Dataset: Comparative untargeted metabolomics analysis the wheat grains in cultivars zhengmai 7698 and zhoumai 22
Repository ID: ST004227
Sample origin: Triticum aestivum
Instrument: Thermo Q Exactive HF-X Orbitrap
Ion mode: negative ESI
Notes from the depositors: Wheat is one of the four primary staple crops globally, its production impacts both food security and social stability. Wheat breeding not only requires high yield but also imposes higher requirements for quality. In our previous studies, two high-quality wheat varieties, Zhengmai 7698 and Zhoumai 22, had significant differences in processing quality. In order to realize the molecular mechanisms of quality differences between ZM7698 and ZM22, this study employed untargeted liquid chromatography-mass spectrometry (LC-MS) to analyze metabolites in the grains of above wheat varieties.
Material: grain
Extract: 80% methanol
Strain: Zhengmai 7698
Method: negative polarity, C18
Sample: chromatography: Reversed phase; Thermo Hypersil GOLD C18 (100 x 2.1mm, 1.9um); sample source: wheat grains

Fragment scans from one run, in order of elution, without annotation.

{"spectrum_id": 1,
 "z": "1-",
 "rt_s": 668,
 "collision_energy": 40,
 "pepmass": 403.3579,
 "peak_list": [[62.0177,1],[81.0343,1],[100.9333,2],[115.9196,7],[130.9433,9],[131.9343,1],[198.9343,3],[203.0445,1],[300.9633,2],[301.0070,5],[359.4421,1],[361.3472,5],[375.2799,1],[382.9998,1],[403.3582,100]]}

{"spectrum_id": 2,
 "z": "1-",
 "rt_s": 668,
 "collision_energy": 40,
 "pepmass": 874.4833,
 "peak_list": [[62.0239,31],[90.0564,33],[208.1714,32],[279.2364,54],[287.1834,34],[300.9801,100],[647.9520,36],[738.5079,49]]}

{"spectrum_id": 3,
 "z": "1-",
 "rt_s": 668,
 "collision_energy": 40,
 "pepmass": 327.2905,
 "peak_list": [[55.0176,1],[253.2542,1],[277.2548,1],[279.2694,2],[281.2851,46],[300.9861,2],[309.2812,1],[327.2906,100]]}

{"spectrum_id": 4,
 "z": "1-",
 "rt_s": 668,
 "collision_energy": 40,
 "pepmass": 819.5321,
 "peak_list": [[78.9582,35],[84.9005,27],[137.8965,30],[150.8324,32],[172.2169,34],[191.9882,28],[241.2193,36],[277.2202,55],[279.2366,37],[300.9779,100]]}

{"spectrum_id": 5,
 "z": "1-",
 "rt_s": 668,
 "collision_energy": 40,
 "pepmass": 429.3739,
 "peak_list": [[89.0234,15],[92.8628,2],[94.8555,2],[112.9847,6],[157.0111,16],[177.8196,2],[217.8889,13],[292.9849,2],[300.9854,4],[387.3629,4],[429.3747,100]]}

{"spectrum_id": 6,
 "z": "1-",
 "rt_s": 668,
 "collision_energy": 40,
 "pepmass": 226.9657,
 "peak_list": [[70.9981,4],[86.9784,2],[86.9934,7],[92.9956,2],[102.9875,10],[110.0079,2],[114.9877,16],[130.9827,74],[142.9929,4],[144.9992,2],[153.1247,2],[158.9778,100],[163.0000,5],[178.9940,4],[182.1158,2],[206.1165,2],[206.9889,3],[214.1026,2]]}

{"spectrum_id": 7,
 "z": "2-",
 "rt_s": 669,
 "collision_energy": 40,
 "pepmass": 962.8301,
 "peak_list": [[213.9393,100],[213.9654,37],[217.9929,8],[218.6191,9],[233.0198,9],[255.2325,29],[256.2365,18],[279.2333,47],[280.2371,16],[285.3055,8],[300.9930,40],[397.1357,16],[398.1379,11],[636.3682,11],[1369.7855,9],[1580.3048,9],[1664.6245,10]]}

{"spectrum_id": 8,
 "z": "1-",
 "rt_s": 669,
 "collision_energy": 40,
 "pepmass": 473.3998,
 "peak_list": [[53.9764,5],[107.9511,5],[158.8474,6],[168.0281,5],[172.1898,6],[205.1614,19],[213.9234,28],[213.9644,16],[213.9984,6],[300.9910,12],[457.2550,9],[473.4068,100]]}

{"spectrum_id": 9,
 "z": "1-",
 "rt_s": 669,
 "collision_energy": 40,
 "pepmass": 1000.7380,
 "peak_list": [[78.9580,13],[96.9687,2],[152.9961,4],[233.0521,2],[279.2331,100],[300.9965,10],[389.8737,2],[392.1259,2],[405.0109,2],[446.6771,2],[740.4716,2],[852.6539,2],[1000.7374,61]]}

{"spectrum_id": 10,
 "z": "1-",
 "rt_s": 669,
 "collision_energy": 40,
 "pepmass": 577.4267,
 "peak_list": [[50.0272,4],[57.0568,3],[105.0342,6],[123.9630,4],[133.0285,32],[177.0198,6],[300.9898,37],[562.4114,17],[577.4265,100]]}

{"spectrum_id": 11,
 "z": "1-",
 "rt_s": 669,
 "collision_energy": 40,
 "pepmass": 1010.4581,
 "peak_list": [[151.0384,23],[159.1313,27],[174.0592,23],[279.2364,32],[300.9713,100],[301.0152,79],[343.6951,24],[350.2644,24],[510.2153,26],[710.2905,32],[710.4025,33],[738.5176,37]]}

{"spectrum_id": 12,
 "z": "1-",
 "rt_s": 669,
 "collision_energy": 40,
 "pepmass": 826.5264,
 "peak_list": [[72.0390,7],[214.8895,100],[279.2346,7],[301.0119,15],[455.2781,8],[657.4878,9]]}

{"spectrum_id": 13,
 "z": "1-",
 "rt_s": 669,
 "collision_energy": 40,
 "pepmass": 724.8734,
 "peak_list": [[112.9858,74],[248.9645,16],[279.3354,14],[300.9590,31],[300.9995,100],[316.9495,24],[392.7517,18],[404.0293,20],[471.8347,17],[570.6556,19],[710.2990,25]]}

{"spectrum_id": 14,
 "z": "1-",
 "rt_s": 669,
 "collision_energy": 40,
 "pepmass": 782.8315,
 "peak_list": [[62.3868,11],[63.6957,11],[67.1695,9],[171.0767,12],[216.4534,100],[282.8272,10],[300.9881,35]]}

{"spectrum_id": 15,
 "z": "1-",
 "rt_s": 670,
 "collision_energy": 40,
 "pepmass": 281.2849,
 "peak_list": [[72.0984,30],[221.0042,40],[232.9856,43],[240.9920,100],[261.0008,62],[279.2736,88]]}

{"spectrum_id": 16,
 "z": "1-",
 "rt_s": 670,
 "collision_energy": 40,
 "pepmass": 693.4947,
 "peak_list": [[57.9125,11],[65.9198,12],[78.9587,56],[152.9971,56],[198.8703,13],[214.8208,100],[214.8478,61],[277.2221,47],[279.2379,50],[300.9945,51],[382.8635,15],[413.2158,23],[415.2299,21],[471.6541,15]]}

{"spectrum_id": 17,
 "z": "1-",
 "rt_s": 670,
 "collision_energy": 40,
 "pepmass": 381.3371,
 "peak_list": [[176.9606,14],[300.9770,42],[301.0180,12],[321.0022,10],[381.3378,100]]}

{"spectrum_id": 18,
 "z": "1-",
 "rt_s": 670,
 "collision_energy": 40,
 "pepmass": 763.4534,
 "peak_list": [[77.9888,7],[78.9586,9],[214.2442,25],[214.2689,100],[233.2107,7],[279.2365,19],[300.9766,31],[301.0187,17],[354.0593,8]]}

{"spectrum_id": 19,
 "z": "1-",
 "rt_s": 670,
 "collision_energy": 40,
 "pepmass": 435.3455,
 "peak_list": [[144.1304,6],[197.8824,7],[300.9897,71],[367.3592,97],[435.3466,100]]}

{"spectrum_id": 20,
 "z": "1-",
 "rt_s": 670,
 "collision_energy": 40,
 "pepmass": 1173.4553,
 "peak_list": [[200.1970,13],[257.1548,100],[300.9356,26],[300.9961,87],[352.0426,17],[712.3464,18],[1139.7312,17]]}

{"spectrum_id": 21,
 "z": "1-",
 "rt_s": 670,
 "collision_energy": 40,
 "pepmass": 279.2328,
 "peak_list": [[190.9944,1],[238.9947,1],[261.2246,1],[279.2330,100]]}

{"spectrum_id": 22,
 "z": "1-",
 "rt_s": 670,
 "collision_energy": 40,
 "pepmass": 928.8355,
 "peak_list": [[215.9243,27],[215.9500,100],[240.8691,12],[300.9936,41],[330.9533,19]]}

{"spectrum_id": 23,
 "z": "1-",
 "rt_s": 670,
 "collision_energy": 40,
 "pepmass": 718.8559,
 "peak_list": [[56.9961,13],[93.9207,14],[158.9034,14],[255.2363,18],[300.9902,100],[710.8798,20],[710.9966,16]]}

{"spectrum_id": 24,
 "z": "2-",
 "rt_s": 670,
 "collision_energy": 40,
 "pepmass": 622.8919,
 "peak_list": [[97.9201,41],[99.7914,41],[109.9664,38],[162.8741,44],[221.6007,51],[221.6226,100],[221.6445,91],[246.5129,46],[300.9756,68],[301.0158,53],[374.6311,44],[535.7068,49],[586.1097,44]]}

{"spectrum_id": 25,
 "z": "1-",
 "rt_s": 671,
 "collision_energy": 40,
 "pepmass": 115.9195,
 "peak_list": [[62.4912,15],[62.4944,8],[62.9555,6],[77.5222,8],[90.5514,8],[99.9249,17],[115.9198,100]]}

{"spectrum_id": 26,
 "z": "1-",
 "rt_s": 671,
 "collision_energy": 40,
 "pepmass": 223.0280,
 "peak_list": [[74.9896,9],[93.0004,2],[112.9857,1],[149.0087,7],[206.9969,4],[223.0281,100]]}

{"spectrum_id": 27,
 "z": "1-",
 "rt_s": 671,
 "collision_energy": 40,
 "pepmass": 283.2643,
 "peak_list": [[81.0913,1],[87.9954,1],[119.9909,1],[194.9876,1],[214.9942,1],[216.9925,1],[262.9969,2],[264.7646,1],[283.2644,100]]}

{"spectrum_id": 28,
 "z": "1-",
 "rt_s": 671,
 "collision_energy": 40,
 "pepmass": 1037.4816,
 "peak_list": [[71.9483,16],[198.0069,17],[300.9767,100],[709.9071,44],[833.5252,23]]}

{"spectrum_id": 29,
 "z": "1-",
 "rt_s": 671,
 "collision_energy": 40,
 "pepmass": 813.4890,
 "peak_list": [[69.0830,20],[104.0607,18],[130.8641,20],[206.9196,23],[255.2370,28],[279.2373,37],[300.9716,100],[301.0155,64],[331.2708,22],[410.9126,20],[445.1107,20],[507.4559,21],[710.0293,55]]}

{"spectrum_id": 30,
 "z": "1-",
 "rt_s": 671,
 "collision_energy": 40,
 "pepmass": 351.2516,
 "peak_list": [[51.0135,2],[103.9741,2],[215.1893,5],[215.2282,9],[228.1988,2],[283.2313,3],[283.2646,100],[300.9909,3],[323.9119,2],[351.2516,65]]}

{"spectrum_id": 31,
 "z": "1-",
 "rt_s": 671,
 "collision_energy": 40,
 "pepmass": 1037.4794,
 "peak_list": [[82.9111,10],[101.0073,7],[118.1269,9],[213.1258,9],[213.9673,58],[213.9938,100],[300.9991,41],[833.5245,18]]}

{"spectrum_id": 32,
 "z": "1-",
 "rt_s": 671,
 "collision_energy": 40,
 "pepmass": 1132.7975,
 "peak_list": [[165.0686,38],[254.0537,40],[300.9695,59],[301.0053,100],[433.0593,36],[522.1173,37],[569.6222,53],[602.8621,42]]}

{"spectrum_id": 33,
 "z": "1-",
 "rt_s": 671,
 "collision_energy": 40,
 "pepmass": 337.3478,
 "peak_list": [[88.9892,3],[96.9593,3],[104.9844,2],[107.9860,2],[132.9784,13],[200.9684,5],[300.9923,14],[316.9875,2],[335.3348,3],[337.3477,100]]}

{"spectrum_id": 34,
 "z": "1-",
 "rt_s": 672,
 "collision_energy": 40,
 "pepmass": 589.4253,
 "peak_list": [[112.9614,1],[112.9845,100],[133.0296,1],[180.9724,19],[248.9604,49],[301.0072,1],[316.9477,26],[384.9358,3],[589.4285,4]]}

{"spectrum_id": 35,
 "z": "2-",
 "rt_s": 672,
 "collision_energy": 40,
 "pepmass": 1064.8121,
 "peak_list": [[149.4346,11],[152.0314,12],[160.4888,13],[215.5740,16],[300.9826,100],[329.7036,13],[710.4371,23],[726.4991,13]]}

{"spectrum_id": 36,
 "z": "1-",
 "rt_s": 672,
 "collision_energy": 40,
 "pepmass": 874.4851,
 "peak_list": [[74.9979,20],[92.0684,22],[253.8033,28],[301.0067,100],[382.4717,23],[676.2917,21],[710.5181,45]]}

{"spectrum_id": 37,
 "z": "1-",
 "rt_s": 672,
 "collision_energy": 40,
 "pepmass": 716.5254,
 "peak_list": [[78.9586,34],[96.9129,13],[109.0340,11],[136.9159,12],[152.9967,28],[255.2328,92],[300.9829,100],[417.4446,12],[710.3881,15],[710.5015,23],[716.5336,52]]}

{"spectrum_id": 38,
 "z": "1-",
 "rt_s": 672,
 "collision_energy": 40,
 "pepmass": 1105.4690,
 "peak_list": [[300.9642,47],[301.0085,100],[712.1983,25],[715.7874,16],[791.2919,13]]}

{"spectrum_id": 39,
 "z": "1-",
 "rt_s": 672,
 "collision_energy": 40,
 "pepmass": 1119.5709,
 "peak_list": [[89.0027,7],[108.1286,7],[162.1581,7],[213.9261,100],[213.9511,19],[300.9722,19],[301.0128,13],[330.9225,8],[337.7314,9],[493.8308,8],[594.0768,9],[948.2768,8]]}

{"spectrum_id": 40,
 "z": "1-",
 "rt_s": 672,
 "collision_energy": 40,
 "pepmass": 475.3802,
 "peak_list": [[61.0023,26],[97.9910,18],[190.8339,20],[300.9710,100],[301.0151,66],[370.9823,21],[429.3795,26]]}
